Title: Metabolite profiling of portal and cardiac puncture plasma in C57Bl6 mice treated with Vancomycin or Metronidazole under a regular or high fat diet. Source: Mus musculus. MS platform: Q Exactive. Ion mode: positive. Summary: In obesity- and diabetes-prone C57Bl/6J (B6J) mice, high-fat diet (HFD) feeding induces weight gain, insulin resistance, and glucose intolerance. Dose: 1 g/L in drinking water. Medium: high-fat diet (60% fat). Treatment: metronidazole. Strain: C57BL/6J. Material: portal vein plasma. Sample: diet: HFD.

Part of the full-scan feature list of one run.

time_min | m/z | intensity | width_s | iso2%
6.30 | 400.026 | 3.7e5 | 2 | -
6.30 | 398.030 | 1.4e6 | 4 | -
6.30 | 319.109 | 6.7e5 | 5 | -
6.30 | 122.096 | 3.2e5 | 16 | -
6.30 | 300.199 | 2.5e5 | 11 | -
6.30 | 354.135 | 2.4e5 | 2 | -
6.30 | 256.174 | 2.4e5 | 1 | -
6.30 | 467.294 | 2.3e5 | 3 | -
6.31 | 133.060 | 1.1e6 | 4 | -
6.31 | 83.060 | 5.9e5 | 18 | -
6.31 | 143.154 | 3.7e5 | 19 | -
6.31 | 648.057 | 2.2e5 | 2 | -
6.31 | 254.127 | 1.9e5 | 2 | -
6.31 | 96.371 | 1.6e5 | 2 | -
6.32 | 146.979 | 6.3e5 | 8 | -
6.32 | 171.185 | 5.5e5 | 18 | -
6.32 | 115.122 | 2.1e5 | 5 | -
6.32 | 80.020 | 2.0e5 | 6 | -
6.32 | 151.096 | 5.7e5 | 17 | -
6.32 | 239.147 | 4.5e5 | 17 | -
6.32 | 341.081 | 2.6e5 | 3 | -
6.32 | 331.121 | 1.9e5 | 2 | -
6.32 | 126.032 | 1.6e5 | 2 | -
6.33 | 126.017 | 6.4e5 | 1 | -
6.33 | 286.272 | 5.0e5 | 3 | -
6.33 | 139.122 | 4.0e5 | 17 | -
6.33 | 87.055 | 2.2e5 | 5 | -
6.33 | 111.091 | 1.7e5 | 5 | -
6.33 | 146.153 | 1.6e5 | 2 | -
6.33 | 169.985 | 9.9e5 | 3 | -
6.33 | 195.122 | 9.3e5 | 18 | -
6.33 | 257.094 | 4.0e5 | 3 | -
6.33 | 140.999 | 3.5e5 | 5 | -
6.33 | 524.272 | 2.3e5 | 2 | -
6.34 | 145.169 | 4.6e5 | 9 | -
6.34 | 141.065 | 3.6e5 | 3 | -
6.34 | 605.918 | 2.4e5 | 2 | -
6.34 | 199.041 | 2.1e5 | 3 | -
6.34 | 130.060 | 1.7e5 | 3 | -
6.34 | 587.282 | 1.6e5 | 3 | -
